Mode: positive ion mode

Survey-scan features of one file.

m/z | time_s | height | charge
535.504 | 922 | 2.4e1 | -
447.256 | 922 | 2.1e1 | -
313.900 | 922 | 1.9e1 | -
543.191 | 922 | 1.3e1 | -
662.644 | 922 | 4.1e1 | -
466.434 | 922 | 2.0e1 | -
494.815 | 922 | 1.6e1 | -
679.671 | 922 | 1.6e1 | -
550.538 | 923 | 6.2e1 | -
284.906 | 923 | 4.8e1 | -
582.586 | 923 | 4.4e1 | -
498.502 | 923 | 2.1e1 | -
314.288 | 923 | 1.7e1 | -
505.463 | 923 | 1.1e1 | -
468.373 | 923 | 9.1e0 | -
558.502 | 923 | 2.4e1 | -
670.632 | 923 | 2.1e1 | -
562.530 | 924 | 6.3e1 | -
186.982 | 924 | 5.0e1 | -
634.613 | 924 | 4.7e1 | -
630.586 | 924 | 3.8e1 | -
609.612 | 924 | 3.0e1 | -
581.589 | 924 | 2.9e1 | -
649.633 | 924 | 2.0e1 | -
530.477 | 924 | 1.6e1 | -
620.611 | 924 | 5.5e1 | -
522.502 | 924 | 5.3e1 | -
525.511 | 924 | 3.3e1 | -
100.958 | 924 | 3.0e1 | -
643.604 | 924 | 2.1e1 | -
554.559 | 925 | 5.9e1 | -
618.603 | 925 | 4.3e1 | -
101.009 | 925 | 3.7e1 | -
494.476 | 925 | 3.0e1 | -
617.585 | 925 | 1.9e1 | -
466.442 | 925 | 1.9e1 | -
927.223 | 925 | 1.9e1 | -
338.343 | 925 | 3.4e1 | -
256.918 | 925 | 2.9e1 | -
652.668 | 925 | 2.7e1 | -
480.455 | 925 | 2.5e1 | -
656.594 | 925 | 2.4e1 | -
511.501 | 925 | 2.3e1 | -
408.365 | 925 | 1.0e1 | -
580.581 | 926 | 5.8e1 | -
186.979 | 926 | 5.3e1 | -
600.545 | 926 | 3.4e1 | -
628.573 | 926 | 3.0e1 | -
619.589 | 926 | 2.7e1 | -
117.960 | 926 | 2.5e1 | -
609.353 | 926 | 2.3e1 | -
684.636 | 926 | 2.1e1 | -
528.550 | 926 | 2.0e1 | -
612.545 | 926 | 1.9e1 | -
137.966 | 926 | 1.3e1 | -
188.980 | 926 | 9.1e0 | -
182.963 | 926 | 5.9e1 | -
650.645 | 926 | 4.5e1 | -
551.524 | 926 | 3.5e1 | -
563.537 | 926 | 3.4e1 | -
565.555 | 926 | 3.0e1 | -
647.619 | 926 | 2.5e1 | -
544.477 | 926 | 2.2e1 | -
657.597 | 926 | 1.9e1 | -
691.666 | 926 | 1.6e1 | -
500.514 | 926 | 1.5e1 | -
156.988 | 926 | 1.4e1 | -
751.486 | 926 | 1.1e1 | -
646.628 | 927 | 4.2e1 | -
644.610 | 927 | 3.2e1 | -
453.778 | 927 | 3.0e1 | -
496.475 | 928 | 4.2e1 | -
621.613 | 928 | 3.3e1 | -
605.579 | 928 | 2.7e1 | -
505.248 | 928 | 1.6e1 | -
504.444 | 928 | 1.5e1 | -
457.343 | 928 | 1.2e1 | -
313.910 | 928 | 1.0e1 | -
596.603 | 928 | 4.8e1 | 1
577.546 | 928 | 3.7e1 | -
496.484 | 928 | 3.4e1 | -
663.643 | 928 | 2.8e1 | -
589.544 | 928 | 2.5e1 | -
103.958 | 928 | 2.2e1 | -
467.274 | 928 | 2.0e1 | -
611.609 | 928 | 2.0e1 | -
371.276 | 928 | 1.4e1 | -
618.595 | 929 | 4.4e1 | -
284.911 | 929 | 4.2e1 | -
643.584 | 929 | 2.5e1 | -
541.558 | 929 | 2.3e1 | -
690.690 | 929 | 2.0e1 | -
569.572 | 929 | 2.0e1 | -
640.567 | 929 | 1.8e1 | -
671.616 | 929 | 1.6e1 | -
632.596 | 929 | 4.3e1 | -
676.666 | 929 | 3.3e1 | -
629.573 | 929 | 2.1e1 | -
481.449 | 929 | 1.6e1 | -
714.697 | 929 | 1.3e1 | -
468.470 | 929 | 1.0e1 | -
578.557 | 930 | 6.1e1 | -
526.526 | 930 | 5.4e1 | -
186.983 | 930 | 4.7e1 | -
314.278 | 930 | 1.6e1 | -
102.503 | 930 | 9.9e0 | -
182.192 | 930 | 2.5e1 | -
556.565 | 930 | 2.4e1 | -
286.908 | 930 | 2.0e1 | -
533.481 | 930 | 1.4e1 | -
484.381 | 930 | 1.3e1 | -
630.600 | 931 | 4.2e1 | -
672.632 | 931 | 3.4e1 | -
146.978 | 931 | 3.3e1 | -
102.095 | 931 | 8.1e0 | -
524.514 | 931 | 6.2e1 | -
548.511 | 931 | 5.8e1 | -
138.977 | 931 | 2.9e1 | -
649.648 | 931 | 2.7e1 | -
441.321 | 931 | 2.5e1 | -
690.665 | 931 | 2.5e1 | -
528.536 | 931 | 2.2e1 | -
663.450 | 931 | 1.7e1 | -
443.330 | 931 | 1.3e1 | -
450.386 | 931 | 1.1e1 | -
562.536 | 932 | 5.4e1 | -
630.589 | 932 | 3.8e1 | -
537.519 | 932 | 3.5e1 | -
642.592 | 932 | 3.3e1 | -
535.494 | 932 | 2.8e1 | -
186.978 | 932 | 4.1e1 | -
658.626 | 932 | 3.9e1 | -
664.675 | 932 | 3.4e1 | -
470.472 | 932 | 2.6e1 | -
413.280 | 932 | 2.1e1 | -
601.551 | 932 | 2.0e1 | -
544.486 | 932 | 1.9e1 | -
653.664 | 932 | 1.4e1 | -
699.672 | 932 | 1.4e1 | -
512.513 | 933 | 4.7e1 | -
494.471 | 933 | 4.0e1 | -
553.547 | 933 | 4.0e1 | -
498.493 | 933 | 3.7e1 | -
532.479 | 933 | 2.8e1 | -
680.694 | 933 | 2.6e1 | -
645.612 | 933 | 2.3e1 | -
625.626 | 933 | 2.1e1 | -
572.513 | 933 | 4.1e1 | -
657.612 | 933 | 2.3e1 | -
481.319 | 933 | 1.3e1 | -
552.555 | 934 | 5.9e1 | -
662.657 | 934 | 4.2e1 | -
596.595 | 934 | 3.9e1 | -
621.616 | 934 | 3.4e1 | -
676.661 | 934 | 3.3e1 | -
677.665 | 934 | 2.7e1 | -
700.673 | 934 | 2.4e1 | -
542.561 | 934 | 2.4e1 | -
100.961 | 934 | 2.3e1 | -
136.026 | 934 | 1.6e1 | -
241.887 | 934 | 1.3e1 | -
534.499 | 934 | 5.6e1 | -
551.528 | 934 | 4.3e1 | -
506.473 | 934 | 2.8e1 | -
601.542 | 934 | 1.9e1 | -
491.427 | 934 | 1.1e1 | -
167.985 | 934 | 1.1e1 | -
582.593 | 935 | 4.8e1 | -
638.628 | 935 | 4.5e1 | -
607.595 | 935 | 3.5e1 | -
575.533 | 935 | 2.7e1 | -
647.612 | 935 | 2.4e1 | -
597.607 | 935 | 2.3e1 | -
612.628 | 935 | 2.3e1 | -
492.460 | 935 | 2.2e1 | -
587.503 | 935 | 1.6e1 | -
658.614 | 935 | 4.1e1 | -
664.655 | 935 | 3.7e1 | -
101.009 | 935 | 3.0e1 | -
631.585 | 935 | 2.5e1 | -
508.269 | 935 | 2.0e1 | -
341.269 | 935 | 1.6e1 | -
507.274 | 936 | 5.8e1 | -
245.879 | 936 | 3.7e1 | -
591.550 | 936 | 3.7e1 | -
660.641 | 936 | 3.5e1 | -
223.988 | 936 | 3.3e1 | -
661.639 | 936 | 3.1e1 | -
690.676 | 936 | 3.0e1 | -
555.567 | 936 | 2.8e1 | -
657.584 | 936 | 1.6e1 | -
722.743 | 936 | 9.1e0 | -
622.628 | 936 | 5.8e1 | -
573.504 | 936 | 1.9e1 | -
610.622 | 937 | 4.7e1 | -
407.328 | 937 | 4.6e1 | -
644.606 | 937 | 3.8e1 | -
482.461 | 937 | 3.4e1 | -
549.514 | 937 | 2.8e1 | -
561.517 | 937 | 2.7e1 | -
556.569 | 937 | 2.4e1 | -
486.486 | 937 | 1.7e1 | -
627.564 | 937 | 1.4e1 | -
662.648 | 937 | 5.4e1 | -
630.601 | 937 | 4.5e1 | -
600.420 | 937 | 4.1e1 | -
603.557 | 937 | 3.8e1 | -
539.532 | 937 | 3.5e1 | -
656.595 | 937 | 3.4e1 | -
563.526 | 937 | 3.2e1 | -
625.640 | 937 | 3.1e1 | -
601.414 | 937 | 3.0e1 | -
103.959 | 937 | 2.1e1 | -
514.526 | 937 | 2.0e1 | -
499.505 | 937 | 1.7e1 | -
102.083 | 937 | 1.5e1 | -
588.543 | 938 | 5.3e1 | -
522.493 | 938 | 5.1e1 | -
565.548 | 938 | 4.5e1 | -
577.548 | 938 | 3.7e1 | -
586.530 | 938 | 3.6e1 | -
623.624 | 938 | 3.1e1 | -
645.619 | 938 | 2.3e1 | -
492.448 | 938 | 1.9e1 | -
480.435 | 938 | 1.7e1 | -
105.957 | 938 | 9.1e0 | -
604.572 | 938 | 6.1e1 | -
651.654 | 938 | 2.8e1 | -
142.986 | 938 | 2.6e1 | -
667.682 | 938 | 1.8e1 | -
100.957 | 938 | 1.6e1 | -
113.517 | 938 | 1.1e1 | -
505.244 | 938 | 9.1e0 | -
648.634 | 939 | 4.3e1 | -
525.525 | 939 | 3.6e1 | -
115.969 | 939 | 2.7e1 | -
518.457 | 939 | 2.6e1 | -
927.234 | 939 | 2.6e1 | -
256.914 | 939 | 1.6e1 | -
519.467 | 939 | 1.2e1 | -
562.526 | 939 | 6.2e1 | -
520.489 | 939 | 3.6e1 | -
633.599 | 939 | 3.5e1 | -
541.543 | 939 | 2.9e1 | -
692.676 | 939 | 2.9e1 | -
655.608 | 939 | 1.8e1 | -
669.631 | 939 | 1.6e1 | -
415.301 | 939 | 1.2e1 | -
674.648 | 940 | 3.8e1 | -
643.571 | 940 | 2.4e1 | -
638.636 | 940 | 4.9e1 | -
521.486 | 940 | 2.6e1 | -
511.488 | 940 | 2.4e1 | -
661.630 | 940 | 2.3e1 | -
114.016 | 940 | 1.8e1 | -
611.641 | 940 | 1.8e1 | -
618.584 | 941 | 5.3e1 | -
652.672 | 941 | 4.0e1 | -
142.990 | 941 | 3.9e1 | -
429.411 | 941 | 3.8e1 | -
605.583 | 941 | 3.4e1 | -
679.693 | 941 | 2.2e1 | -
598.624 | 941 | 2.2e1 | -
698.664 | 941 | 1.7e1 | -
605.394 | 941 | 1.1e1 | -
650.656 | 941 | 6.1e1 | -
571.399 | 941 | 4.7e1 | -
567.565 | 941 | 4.2e1 | -
115.965 | 941 | 3.6e1 | -
429.402 | 941 | 3.4e1 | -
498.501 | 941 | 3.2e1 | -
138.977 | 941 | 3.1e1 | -
528.539 | 941 | 2.7e1 | -
547.485 | 941 | 2.6e1 | -
756.692 | 941 | 1.0e1 | -
534.502 | 942 | 5.3e1 | -
527.526 | 942 | 2.0e1 | -
624.635 | 942 | 4.9e1 | -
546.490 | 942 | 3.5e1 | -
718.721 | 942 | 2.0e1 | -
510.494 | 943 | 5.1e1 | -
593.577 | 943 | 4.1e1 | -
245.882 | 943 | 3.5e1 | -
659.623 | 943 | 2.9e1 | -
514.528 | 943 | 2.5e1 | -
101.963 | 943 | 1.7e1 | -
102.127 | 943 | 1.6e1 | -
716.196 | 943 | 1.0e1 | -
560.508 | 943 | 4.2e1 | -
145.957 | 943 | 4.1e1 | -
619.587 | 943 | 4.0e1 | -
841.512 | 943 | 2.1e1 | -
588.550 | 944 | 5.3e1 | -
603.565 | 944 | 4.0e1 | -
657.590 | 944 | 2.7e1 | -
284.913 | 944 | 2.6e1 | -
341.263 | 944 | 1.7e1 | -
436.377 | 944 | 9.1e0 | -
548.510 | 944 | 5.7e1 | -
644.610 | 944 | 4.3e1 | -
560.518 | 944 | 4.3e1 | -
642.588 | 944 | 3.9e1 | -
670.622 | 944 | 3.4e1 | -
469.344 | 944 | 1.8e1 | -
509.347 | 944 | 1.6e1 | -
742.716 | 944 | 1.4e1 | -
593.570 | 945 | 4.2e1 | -
661.638 | 945 | 3.9e1 | -
635.626 | 945 | 3.5e1 | -
683.604 | 945 | 3.0e1 | -
471.464 | 945 | 1.1e1 | -
646.620 | 945 | 5.6e1 | -
660.632 | 945 | 4.4e1 | -
496.485 | 945 | 3.9e1 | -
704.676 | 945 | 3.3e1 | -
665.661 | 945 | 3.3e1 | -
100.962 | 945 | 1.2e1 | -
650.642 | 946 | 5.7e1 | -
589.548 | 946 | 4.2e1 | -
686.638 | 946 | 3.5e1 | -
715.182 | 946 | 2.5e1 | -
726.647 | 946 | 1.4e1 | -
551.535 | 946 | 4.3e1 | -
186.981 | 946 | 3.6e1 | -
656.611 | 946 | 3.2e1 | -
597.608 | 946 | 2.7e1 | -
637.389 | 946 | 1.5e1 | -
762.729 | 946 | 1.1e1 | -
579.560 | 947 | 4.7e1 | -
508.481 | 947 | 4.4e1 | 1
591.556 | 947 | 4.3e1 | -
587.521 | 947 | 2.6e1 | -
494.468 | 947 | 3.0e1 | -
615.547 | 947 | 2.9e1 | -
629.568 | 947 | 2.4e1 | -
545.476 | 947 | 2.1e1 | -
485.376 | 947 | 1.4e1 | -
355.272 | 947 | 1.1e1 | -
577.544 | 948 | 4.9e1 | -
614.553 | 948 | 4.1e1 | -
678.686 | 948 | 3.9e1 | -
549.510 | 948 | 3.1e1 | -
625.650 | 948 | 3.0e1 | -
495.461 | 948 | 2.2e1 | -
492.451 | 948 | 2.1e1 | -
610.617 | 948 | 5.8e1 | -
648.626 | 948 | 5.7e1 | -
313.263 | 948 | 5.1e1 | -
532.478 | 948 | 2.9e1 | -
927.239 | 948 | 2.6e1 | -
561.518 | 948 | 2.6e1 | -
653.653 | 948 | 2.4e1 | -
641.694 | 948 | 1.0e1 | -
621.603 | 949 | 5.4e1 | -
637.643 | 949 | 4.4e1 | -
617.574 | 949 | 4.1e1 | -
146.980 | 949 | 3.8e1 | -
631.595 | 949 | 3.6e1 | -
354.195 | 949 | 2.9e1 | -
599.517 | 949 | 2.8e1 | -
413.268 | 949 | 2.0e1 | -
424.351 | 949 | 1.5e1 | -
541.547 | 949 | 4.1e1 | -
339.346 | 949 | 3.6e1 | -
535.500 | 949 | 3.3e1 | -
628.573 | 949 | 3.1e1 | -
584.490 | 949 | 2.4e1 | -
730.721 | 949 | 2.2e1 | -
422.288 | 949 | 9.1e0 | -
602.565 | 950 | 6.2e1 | -
593.580 | 950 | 4.5e1 | -
647.623 | 950 | 4.1e1 | -
101.507 | 950 | 2.0e1 | -
572.514 | 950 | 3.8e1 | -
518.461 | 950 | 2.5e1 | -
526.533 | 951 | 4.6e1 | -
619.591 | 951 | 3.9e1 | -
520.478 | 951 | 3.7e1 | -
649.640 | 951 | 3.7e1 | -
690.684 | 951 | 3.3e1 | -
533.492 | 951 | 1.9e1 | -
560.508 | 951 | 4.3e1 | -
182.967 | 951 | 3.3e1 | -
115.966 | 951 | 3.1e1 | -
528.543 | 951 | 2.1e1 | -
581.578 | 952 | 5.8e1 | -
537.519 | 952 | 3.8e1 | -
654.599 | 952 | 2.9e1 | -
669.621 | 952 | 1.9e1 | -
596.596 | 952 | 5.9e1 | -
582.594 | 952 | 5.5e1 | -
674.645 | 952 | 4.8e1 | -
551.527 | 952 | 4.5e1 | -
498.498 | 952 | 3.6e1 | -
182.191 | 952 | 3.3e1 | -
726.663 | 952 | 2.6e1 | -
573.518 | 952 | 2.6e1 | -
612.646 | 952 | 2.1e1 | -
136.020 | 952 | 1.7e1 | -
495.470 | 952 | 1.4e1 | -
